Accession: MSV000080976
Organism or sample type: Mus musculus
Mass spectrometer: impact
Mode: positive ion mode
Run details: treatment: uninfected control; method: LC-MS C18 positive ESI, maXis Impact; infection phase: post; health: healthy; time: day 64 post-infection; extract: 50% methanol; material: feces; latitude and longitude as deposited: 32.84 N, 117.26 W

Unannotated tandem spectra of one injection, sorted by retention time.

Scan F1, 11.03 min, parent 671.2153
Vs 70-100%: 667.792 / 668.127
S 30-70%: 668.461
M 10-30%: 667.458 / 668.796
W 0-10%: 669.131

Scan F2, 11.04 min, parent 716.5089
Vs 70-100%: 714.232 / 714.486
S 30-70%: 409.267 / 424.274 / 453.296 / 511.334 / 621.418 / 667.459 / 667.792 / 713.983 / 714.736 / 714.982
M 10-30%: 438.287 / 482.318

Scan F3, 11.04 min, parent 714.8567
Vs 70-100%: 667.458 / 667.790
S 30-70%: 389.249 / 409.268 / 424.277 / 438.292 / 447.297 / 482.315 / 621.420 / 668.123 / 679.463 / 711.481 / 711.818 / 712.150

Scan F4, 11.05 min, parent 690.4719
Vs 70-100%: 667.456 / 667.791
S 30-70%: 668.123 / 668.458
M 10-30%: 686.803 / 687.137 / 687.470
W 0-10%: 668.797 / 671.201 / 687.803 / 688.216 / 688.470 / 688.719 / 688.962

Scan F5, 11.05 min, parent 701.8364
Vs 70-100%: 682.463 / 699.228 / 699.478
S 30-70%: 132.107 / 682.129 / 682.201 / 682.799 / 698.973 / 699.724
M 10-30%: 117.095 / 175.135 / 447.295 / 683.138 / 699.977

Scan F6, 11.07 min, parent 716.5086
Vs 70-100%: 714.230 / 714.481
S 30-70%: 117.096 / 409.267 / 424.274 / 438.292 / 447.293 / 453.296 / 667.457 / 667.792 / 668.129 / 713.982 / 714.735 / 714.981

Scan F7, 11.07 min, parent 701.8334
Vs 70-100%: 682.130 / 682.464 / 699.229
S 30-70%: 132.106 / 389.252 / 431.283 / 505.333 / 679.464 / 682.799 / 683.141 / 698.974 / 699.479 / 699.727 / 699.983

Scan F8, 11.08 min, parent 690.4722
Vs 70-100%: 667.455 / 667.790 / 668.125 / 687.138
S 30-70%: 668.459 / 686.802 / 687.473
M 10-30%: 668.794 / 687.806 / 688.141
W 0-10%: 687.972 / 688.221 / 688.472 / 688.968

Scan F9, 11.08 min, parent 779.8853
Vs 70-100%: 667.446 / 667.789 / 716.489
S 30-70%: 117.096 / 388.242 / 447.293 / 467.306 / 490.320 / 668.137 / 716.151 / 716.820 / 730.824 / 731.170 / 731.501

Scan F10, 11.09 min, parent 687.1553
Vs 70-100%: 667.458 / 667.792
S 30-70%: 668.126
M 10-30%: 668.459
W 0-10%: 117.094 / 175.139 / 389.255 / 438.290 / 447.311 / 467.312 / 668.790 / 670.942 / 683.469 / 683.811

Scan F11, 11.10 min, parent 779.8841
Vs 70-100%: 716.495
S 30-70%: 175.139 / 380.249 / 438.297 / 496.326 / 504.327 / 667.461 / 667.795 / 679.467 / 701.813 / 716.156 / 716.818 / 717.152 / 731.155

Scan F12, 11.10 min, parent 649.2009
Vs 70-100%: 175.137 / 447.293 / 646.468 / 647.438
S 30-70%: 99.085 / 117.095 / 157.123 / 389.251 / 417.265 / 431.284 / 475.311 / 555.358 / 645.675 / 646.972
